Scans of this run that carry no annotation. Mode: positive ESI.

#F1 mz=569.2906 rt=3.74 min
> 50 %: 287.1940 / 323.1912 / 324.1996. 10–50 %: 163.0578 / 174.1133 / 183.1491 / 188.0731 / 194.1197 / 241.1943 / 245.1871 / 288.1998 / 353.2054 / 353.2955 / 370.4151 / 371.2112 / 432.6786 / 457.2145 / 567.3170.

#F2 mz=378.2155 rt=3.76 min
> 50 %: 226.1228 / 355.1580. 10–50 %: 147.1109 / 195.0789 / 197.1240 / 198.1229 / 225.1488 / 227.1253 / 245.1395 / 258.1088 / 327.1559 / 328.1664 / 337.1572 / 338.1959 / 340.1474 / 355.2864 / 356.1654. ≤ 10 %: 248.1008.

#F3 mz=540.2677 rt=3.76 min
> 50 %: 221.1284 / 355.1643. 10–50 %: 174.0725 / 183.1455 / 215.1432 / 226.1179 / 231.1691 / 249.1170 / 251.1379 / 252.1473 / 269.1588 / 280.1370 / 317.1441 / 326.1445 / 356.1675 / 361.6855 / 436.7743 / 454.2401.

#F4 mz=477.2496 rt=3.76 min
> 50 %: 435.2256 / 435.2691. 10–50 %: 158.9850 / 166.0836 / 167.0856 / 230.1114 / 237.0868 / 242.0443 / 322.1845 / 350.1410 / 353.1775 / 358.6683 / 412.0501 / 426.7131 / 435.7257 / 441.2928 / 450.2306 / 462.6919.

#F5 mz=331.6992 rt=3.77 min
> 50 %: 288.2037 / 322.1876. 10–50 %: 155.1199 / 166.0872 / 171.1138 / 175.1225 / 183.1160 / 200.1394 / 253.1655 / 270.1898 / 280.1747 / 289.2060 / 305.1624 / 314.6766 / 323.1906. ≤ 10 %: 185.1069 / 210.1599 / 279.1699.

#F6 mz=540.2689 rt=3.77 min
> 50 %: 221.1285 / 231.1735 / 251.1406 / 355.1635 / 454.2271. 10–50 %: 174.0787 / 200.1428 / 222.1354 / 226.1176 / 233.1303 / 249.1258 / 269.1512 / 279.1319 / 302.1443 / 328.6681 / 335.6695 / 356.1660 / 474.2254.

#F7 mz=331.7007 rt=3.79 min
> 50 %: 166.0864 / 200.1398 / 253.1684 / 288.2032 / 305.1603 / 322.1879. 10–50 %: 155.1196 / 156.1206 / 171.1152 / 175.1199 / 183.1124 / 183.1320 / 263.1377 / 270.1936 / 280.1742 / 289.2061 / 314.6760 / 323.1939.

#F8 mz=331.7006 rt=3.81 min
> 50 %: 200.1398 / 253.1673 / 288.2024 / 322.1868. 10–50 %: 155.1197 / 166.0883 / 171.1150 / 175.1197 / 183.1134 / 183.1347 / 199.1822 / 209.1654 / 270.1934 / 280.1736 / 289.2046 / 305.1602 / 314.6706 / 323.1906.

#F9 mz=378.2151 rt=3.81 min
> 50 %: 226.1170 / 355.1613. 10–50 %: 171.1144 / 183.1110 / 198.1247 / 227.1172 / 229.1237 / 241.0886 / 258.1213 / 357.1726. ≤ 10 %: 199.1197 / 201.1178 / 249.0956 / 269.2042 / 290.0952 / 310.1357 / 338.1327 / 356.1606.

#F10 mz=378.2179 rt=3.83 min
> 50 %: 226.1194 / 355.1611. 10–50 %: 171.1165 / 198.1218 / 227.1279 / 258.1068 / 338.1327 / 356.1638. ≤ 10 %: 157.0670 / 183.1176 / 196.1087 / 199.1254 / 230.1131 / 241.0747 / 243.1437 / 325.1976 / 327.1717 / 357.1823.

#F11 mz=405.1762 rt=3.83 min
> 50 %: 169.0036 / 171.0158 / 194.1319 / 213.0163 / 215.0449 / 226.0841 / 231.1999 / 234.0806 / 252.0583 / 253.0467 / 276.1023 / 317.1174 / 381.0800 / 381.1043. 10–50 %: 165.9684 / 173.0095 / 183.1153 / 185.0020.

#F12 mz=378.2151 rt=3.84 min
> 50 %: 226.1190 / 355.1631. 10–50 %: 171.1164 / 198.1252 / 201.1269 / 227.1206 / 230.1155 / 258.1085 / 327.1617 / 338.1450 / 356.1640. ≤ 10 %: 167.0849 / 209.1095 / 240.0983 / 243.1456 / 310.1451 / 340.1469 / 357.1740.

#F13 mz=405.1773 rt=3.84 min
> 50 %: 169.0068 / 212.0086 / 276.0968 / 290.0912 / 317.1277 / 381.0821. 10–50 %: 165.1136 / 171.0337 / 182.9866 / 222.0360 / 226.0755 / 231.1689 / 241.0829 / 250.0266 / 252.0476 / 289.1059 / 312.1860 / 325.6542.

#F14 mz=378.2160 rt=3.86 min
> 50 %: 226.1193 / 355.1617. 10–50 %: 171.1125 / 198.1257 / 227.1234 / 258.1090 / 356.1639. ≤ 10 %: 153.1040 / 167.0839 / 183.1125 / 209.0891 / 230.1103 / 231.1710 / 241.0773 / 327.1733 / 338.1358 / 340.1462 / 357.1734.

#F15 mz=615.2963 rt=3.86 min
> 50 %: 492.2477 / 492.7516. 10–50 %: 322.1845 / 493.2555 / 498.2507 / 498.7532 / 507.2570 / 507.7563 / 508.2534. ≤ 10 %: 165.0673 / 166.0875 / 179.0852 / 195.0745 / 200.1384 / 334.0988 / 435.2731 / 483.7346 / 548.3560.

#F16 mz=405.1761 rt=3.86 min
> 50 %: 276.0989 / 290.0966. 10–50 %: 154.9889 / 164.9748 / 166.9917 / 172.9982 / 184.9984 / 194.1217 / 197.0442 / 199.0192 / 212.0714 / 226.0750 / 227.0686 / 250.0431 / 252.0506 / 317.1248 / 326.1415 / 381.0783.

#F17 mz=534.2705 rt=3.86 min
> 50 %: 492.2495 / 492.7471 / 507.7591. 10–50 %: 166.0860 / 181.0557 / 200.1392 / 301.1204 / 322.1902 / 352.1165 / 410.2033 / 435.2693 / 435.2864 / 436.2551 / 483.7389 / 498.7433 / 507.2553 / 507.2848 / 508.2722.

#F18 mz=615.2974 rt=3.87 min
> 50 %: 492.2506 / 492.7509 / 507.2568. 10–50 %: 483.7386 / 493.2534 / 498.2535 / 498.7446 / 507.7568 / 508.2580 / 516.2566. ≤ 10 %: 179.0831 / 322.1884 / 334.1067 / 435.2741 / 484.2373 / 499.2454 / 516.7601 / 525.2608.

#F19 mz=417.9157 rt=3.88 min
> 50 %: 183.1511 / 230.1519 / 255.1690 / 298.2101 / 311.1948 / 329.2083 / 329.2391 / 367.4194 / 369.2473 / 376.1109 / 405.7218 / 406.2203. 10–50 %: 190.1228 / 211.1391 / 235.1427 / 271.1295 / 312.1871 / 357.2062.

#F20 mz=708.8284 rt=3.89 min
> 50 %: 188.0700 / 205.0976 / 415.2325. 10–50 %: 146.0632 / 159.0999 / 183.1478 / 189.0811 / 192.1071 / 206.1036 / 211.1467 / 212.1430 / 244.1215 / 389.1824 / 395.1960 / 416.2364 / 460.7051 / 532.2140 / 585.7758.

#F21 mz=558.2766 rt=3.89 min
> 50 %: 435.2264. 10–50 %: 322.1832 / 435.7296 / 436.2303 / 441.2302 / 450.2298 / 450.7326. ≤ 10 %: 166.0865 / 180.0657 / 334.0964 / 361.6943 / 426.7152 / 432.7313 / 436.2697 / 441.7306 / 459.2397 / 468.2399 / 548.3522.

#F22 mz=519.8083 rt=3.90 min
> 50 %: 159.1130 / 185.1643 / 187.1079 / 219.1331. 10–50 %: 155.0896 / 173.1390 / 188.1093 / 197.1404 / 213.1643 / 228.1390 / 270.1781 / 300.1938 / 332.2254 / 342.1974 / 387.2222 / 413.7515 / 450.1333 / 470.2711.

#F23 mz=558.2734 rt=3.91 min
> 50 %: 435.2278 / 435.7289. 10–50 %: 322.1872 / 436.2261 / 450.2359 / 450.7299. ≤ 10 %: 145.0488 / 162.0570 / 166.0948 / 200.1384 / 237.0934 / 263.1412 / 360.1919 / 361.6896 / 441.2255 / 441.7251 / 459.2341 / 548.3531.

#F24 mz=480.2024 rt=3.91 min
> 50 %: 480.2075. 10–50 %: 155.9759 / 215.1403 / 270.0168 / 280.9844 / 298.0097 / 350.1482 / 358.6559 / 359.1595 / 397.6639 / 412.0576 / 428.1806 / 435.2737 / 435.7286 / 436.2248 / 462.6924 / 471.6894 / 472.1996.

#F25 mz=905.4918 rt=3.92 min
> 50 %: 905.4917. 10–50 %: 157.0619 / 171.0779 / 181.0629 / 199.0747 / 216.1003 / 244.0898. ≤ 10 %: 153.0667 / 184.0749 / 185.0589 / 209.0593 / 228.1373 / 236.0678 / 322.1973 / 358.1354 / 471.2159 / 662.3857 / 758.4409.

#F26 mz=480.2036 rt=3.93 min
> 50 %: 435.7290 / 436.2300 / 480.2066. 10–50 %: 166.0877 / 183.1470 / 194.0827 / 215.0079 / 215.1417 / 270.0109 / 322.1957 / 350.1529 / 358.6595 / 359.1559 / 412.0641 / 435.2789 / 450.7379 / 471.2177 / 472.2062.

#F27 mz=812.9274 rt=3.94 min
> 50 %: 155.0819 / 241.1304 / 269.1266 / 284.1242 / 397.2031 / 642.3484. 10–50 %: 213.1596 / 229.1197 / 285.1262 / 382.2095 / 496.2763 / 625.3145 / 633.8477 / 634.3077 / 642.3904 / 683.3745 / 690.3600 / 804.9254.

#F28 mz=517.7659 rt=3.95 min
> 50 %: 185.1658. 10–50 %: 186.1746 / 213.1576 / 254.1469 / 263.1378 / 322.1922 / 342.2004 / 356.2076 / 366.1496 / 374.6613 / 375.9005 / 385.2132 / 385.7181 / 413.7503 / 435.2603 / 470.2722. ≤ 10 %: 188.0705 / 415.2388.

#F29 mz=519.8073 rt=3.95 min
> 50 %: 185.1665. 10–50 %: 155.0817 / 169.1368 / 186.1743 / 213.1673 / 322.1952 / 385.2146 / 385.7231 / 414.2328 / 470.2855. ≤ 10 %: 145.0474 / 169.1074 / 270.1851 / 342.1963 / 356.1982 / 412.7222 / 413.7280 / 450.1560.

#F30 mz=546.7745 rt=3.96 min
> 50 %: 188.0710 / 205.0990. 10–50 %: 146.0599 / 159.0932 / 189.0879 / 211.1467 / 415.2447. ≤ 10 %: 147.0656 / 167.1155 / 170.0590 / 183.1474 / 194.1273 / 206.1000 / 318.1823 / 319.1821 / 374.1880 / 389.1963 / 462.2383.

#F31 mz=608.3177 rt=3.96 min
> 50 %: 326.2076. 10–50 %: 164.1080 / 194.1169 / 212.1316 / 229.1539 / 230.1546 / 261.1553 / 327.2132. ≤ 10 %: 152.0677 / 166.0894 / 177.0975 / 229.1857 / 278.1320 / 309.1758 / 322.6740 / 328.2393 / 413.2211 / 561.2577.

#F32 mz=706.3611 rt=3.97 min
> 50 %: 183.1490 / 229.1012 / 339.2081 / 342.1906 / 365.1775. 10–50 %: 166.0881 / 172.1058 / 200.1040 / 201.1020 / 211.1448 / 226.1195 / 324.1732 / 347.1697 / 347.1893 / 348.1768 / 410.2389 / 470.2402 / 542.2878.

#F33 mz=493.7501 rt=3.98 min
> 50 %: 370.7029. 10–50 %: 145.0720 / 155.1192 / 169.0990 / 175.1344 / 199.1107 / 200.1426 / 228.1457 / 270.1536 / 314.6727 / 315.1905 / 323.1804 / 335.1838 / 344.6959 / 351.1993 / 371.2077 / 418.3089 / 435.2904.

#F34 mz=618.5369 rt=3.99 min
> 50 %: 231.1240 / 492.7471 / 508.2436 / 517.2538. 10–50 %: 150.0588 / 183.1499 / 200.1461 / 226.0869 / 237.1481 / 288.2015 / 305.1743 / 435.2732 / 453.2343 / 453.7372 / 474.7634 / 493.2438 / 507.7529 / 548.3590.

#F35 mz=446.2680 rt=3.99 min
> 50 %: 229.1537 / 326.2095. 10–50 %: 166.0081 / 166.0630 / 181.0569 / 226.1208 / 227.1156 / 230.1582 / 243.1055 / 244.1647 / 270.1920 / 327.2014 / 340.1624 / 341.1521 / 371.3856 / 419.2140 / 425.2472 / 437.2435.

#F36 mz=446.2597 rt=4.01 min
> 50 %: 229.1608 / 326.2026. 10–50 %: 166.0607 / 167.0585 / 198.0894 / 211.1390 / 211.1574 / 226.1181 / 230.1529 / 243.1413 / 244.7916 / 261.1531 / 325.1942 / 326.2508 / 340.1587 / 340.1964 / 425.2505 / 436.2131.

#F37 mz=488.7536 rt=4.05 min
> 50 %: 173.1277 / 244.1286 / 326.2080. 10–50 %: 147.0752 / 147.0920 / 169.1327 / 185.1618 / 226.1264 / 227.1763 / 229.1644 / 244.0951 / 245.1261 / 255.1715 / 291.1754 / 408.2147 / 440.2464 / 453.2584 / 469.9518.

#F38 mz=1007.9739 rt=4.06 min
> 50 %: 183.1496 / 415.2356. 10–50 %: 179.1228 / 188.0741 / 189.0868 / 191.1187 / 205.0995 / 208.1536 / 211.1458 / 217.0876 / 227.0684 / 246.1387 / 256.0903 / 416.2382 / 598.3164 / 899.4249 / 998.4767 / 1007.9841.

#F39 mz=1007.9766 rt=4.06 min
> 50 %: 183.1510 / 415.2375. 10–50 %: 188.0711 / 189.0860 / 192.1050 / 202.0842 / 205.0954 / 211.1431 / 212.1424 / 296.0899 / 416.2270 / 416.2556 / 546.2833 / 885.4501 / 899.4416 / 899.9438 / 998.4539 / 1007.9735.

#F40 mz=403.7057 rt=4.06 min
> 50 %: 245.1169. 10–50 %: 169.0977 / 171.1114 / 217.1339 / 219.1523 / 227.1058 / 246.1172 / 247.1448 / 247.1862 / 248.1663 / 285.7911 / 300.1726 / 318.1869 / 319.1952 / 321.1856 / 401.1178. ≤ 10 %: 172.8723 / 320.1797.

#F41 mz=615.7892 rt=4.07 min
> 50 %: 435.2644 / 492.7376 / 493.2529 / 508.2516. 10–50 %: 163.0573 / 166.0551 / 166.0879 / 226.0798 / 243.1317 / 322.1877 / 435.2899 / 444.7458 / 453.7361 / 454.2377 / 492.2469 / 493.7536 / 498.7433 / 507.7484.

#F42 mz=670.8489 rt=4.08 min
> 50 %: 155.0814 / 188.0708 / 205.0967 / 213.1594. 10–50 %: 173.1286 / 183.1485 / 185.1615 / 217.1326 / 235.1221 / 261.1208 / 300.1965 / 337.2428 / 483.7316 / 483.7679 / 548.7844 / 549.2958 / 564.7693 / 565.2814.

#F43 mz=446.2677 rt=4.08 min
> 50 %: 229.1566 / 326.2093. 10–50 %: 198.1248 / 211.1450 / 226.1167 / 327.2094 / 340.1623 / 425.2522. ≤ 10 %: 153.1023 / 167.1154 / 195.1155 / 198.0975 / 199.1233 / 230.1588 / 322.1897 / 332.2484 / 339.2009 / 341.1678.

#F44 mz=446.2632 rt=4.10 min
> 50 %: 229.1546 / 326.2062. 10–50 %: 198.0842 / 198.1237 / 226.1187 / 230.1595 / 327.2112 / 340.1618 / 425.2585 / 425.2825. ≤ 10 %: 181.0601 / 211.1412 / 226.0828 / 243.1293 / 270.1838 / 321.1858 / 341.1565 / 366.1637.

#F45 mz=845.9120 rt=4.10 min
> 50 %: 183.1495 / 188.0707 / 205.0993 / 211.1403 / 415.2278. 10–50 %: 184.1540 / 194.1403 / 199.0751 / 218.0778 / 240.1312 / 254.0738 / 268.1548 / 295.0998 / 416.2385 / 484.2502 / 486.4851 / 546.2585 / 743.8552.

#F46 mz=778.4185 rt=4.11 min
> 50 %: 169.1342 / 292.1285 / 421.1794. 10–50 %: 155.0822 / 181.0975 / 197.1318 / 217.1293 / 293.1285 / 301.1636 / 313.0318 / 403.1666 / 421.2333 / 422.1815 / 485.2780 / 568.3385 / 568.8499 / 573.3185 / 778.4196.

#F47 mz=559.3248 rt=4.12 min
> 50 %: 185.1689. 10–50 %: 157.0658 / 199.0725 / 213.1650 / 214.1614 / 228.1382 / 244.0930 / 263.1383 / 322.1846 / 322.2216 / 417.7369 / 435.2207 / 435.2889 / 435.7273 / 450.2312 / 459.2725 / 548.3639 / 559.3278.

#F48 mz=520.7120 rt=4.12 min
> 50 %: 379.6676 / 380.1663. 10–50 %: 169.1323 / 185.1029 / 185.1668 / 211.1461 / 280.1288 / 292.1309 / 313.6854 / 350.1373 / 350.1708 / 351.1489 / 358.6594 / 370.6571 / 373.2106 / 380.2393 / 380.6632 / 380.6952.

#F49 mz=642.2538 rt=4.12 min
> 50 %: 501.2108. 10–50 %: 252.0425 / 265.1827 / 303.1717 / 332.1877 / 358.6593 / 409.6690 / 428.6710 / 471.6972 / 472.7079 / 492.2009 / 492.7167 / 500.6966 / 501.7118 / 502.2109 / 548.3561 / 598.3896 / 613.3237.

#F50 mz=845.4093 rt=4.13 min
> 50 %: 183.1498 / 415.2354. 10–50 %: 188.0724 / 189.0868 / 205.1002 / 211.1463 / 226.0802 / 268.1701 / 845.4023. ≤ 10 %: 146.0622 / 181.0619 / 213.1217 / 217.0798 / 416.2482 / 638.2961 / 677.8559 / 743.3846 / 743.8615.

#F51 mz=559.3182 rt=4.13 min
> 50 %: 185.1649. 10–50 %: 157.0634 / 166.0855 / 171.0744 / 183.1125 / 200.1455 / 213.1594 / 214.1691 / 229.1026 / 253.0265 / 263.1425 / 304.6786 / 322.1871 / 327.1981 / 435.2211 / 435.2612 / 466.0890 / 548.3549.

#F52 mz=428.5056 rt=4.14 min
> 50 %: 322.7928 / 343.1314 / 357.1381 / 421.6592. 10–50 %: 176.9986 / 219.1392 / 219.1512 / 245.1131 / 249.0667 / 252.9851 / 253.0344 / 271.0582 / 278.0017 / 302.2330 / 366.1501 / 366.2275 / 407.6710 / 408.1546.

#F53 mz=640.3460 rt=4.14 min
> 50 %: 501.2073 / 501.7098 / 613.3523. 10–50 %: 198.1094 / 200.1359 / 216.1130 / 263.1765 / 273.1567 / 303.1652 / 492.2047 / 492.6933 / 500.7174 / 502.2092 / 502.2438 / 598.3098 / 598.8198 / 604.3293 / 613.8402.

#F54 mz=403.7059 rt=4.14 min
> 50 %: 245.1151. 10–50 %: 169.0993 / 217.1324 / 219.1513 / 246.1176 / 247.1428 / 296.1565 / 316.1654 / 318.1799. ≤ 10 %: 148.0603 / 153.0994 / 194.1168 / 218.1329 / 220.1528 / 227.1016 / 248.1447 / 288.1731 / 300.1683.

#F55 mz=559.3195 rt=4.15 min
> 50 %: 185.1673. 10–50 %: 155.1198 / 157.0560 / 186.1643 / 213.1610 / 216.0998 / 228.1394 / 244.0917 / 259.1561 / 263.1400 / 278.0787 / 322.1839 / 327.2124 / 435.2308 / 435.2781 / 435.7472 / 444.7345 / 509.7811.

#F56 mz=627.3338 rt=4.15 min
> 50 %: 185.1622 / 213.1586 / 217.1395 / 521.2634. 10–50 %: 153.0641 / 155.0818 / 185.0095 / 194.1389 / 245.1290 / 247.1357 / 253.1098 / 261.1341 / 270.1192 / 351.0077 / 376.2108 / 376.2335 / 439.7312 / 522.2625.

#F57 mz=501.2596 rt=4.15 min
> 50 %: 230.1141. 10–50 %: 173.1298 / 213.0863 / 217.1373 / 230.1552 / 231.1204 / 233.1292 / 235.1081 / 337.2284 / 401.2169. ≤ 10 %: 155.0842 / 183.1471 / 253.1730 / 313.0767 / 365.2306 / 412.1787 / 423.7150 / 467.2379.

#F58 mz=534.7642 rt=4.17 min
> 50 %: 150.0577 / 180.0667 / 435.2616 / 470.7402 / 492.7339 / 493.2371 / 507.7424. 10–50 %: 162.0612 / 175.1280 / 217.0826 / 322.1909 / 419.2062 / 434.2103 / 435.2841 / 444.7341 / 471.2449 / 485.7525 / 492.7830.

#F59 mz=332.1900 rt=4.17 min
> 50 %: 201.1259 / 288.2017. 10–50 %: 151.9517 / 162.8791 / 175.1202 / 180.8869 / 184.0965 / 185.1035 / 188.8639 / 210.0068 / 216.8885 / 225.2170 / 236.8758 / 253.1689 / 289.2107 / 305.1623 / 305.1924 / 306.1725.

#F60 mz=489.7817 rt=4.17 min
> 50 %: 173.1301 / 229.1552 / 326.2093. 10–50 %: 181.0603 / 201.1259 / 226.1166 / 230.1593 / 324.1664 / 327.2031 / 340.1564 / 340.1841 / 341.1575 / 375.8036 / 424.2037 / 425.2399 / 435.2740 / 453.2617 / 468.2823.

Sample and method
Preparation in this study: Culture on 10% cheese curd agar 3 days, acetonitrile extraction with sonication 1 h, dried, redissolved in methanol; UPLC C18, water/ACN 0.1% formic acid gradient 10-100% B; Bruker compact or Impact II qTOF.
Sample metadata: medium: 10% cheese curd agar; run type: medium control; method: Bruker compact qTOF, 90% methanol; extract: acetonitrile
Study: 20200311 Pseudomonas psychrophila sp JB418 MS2
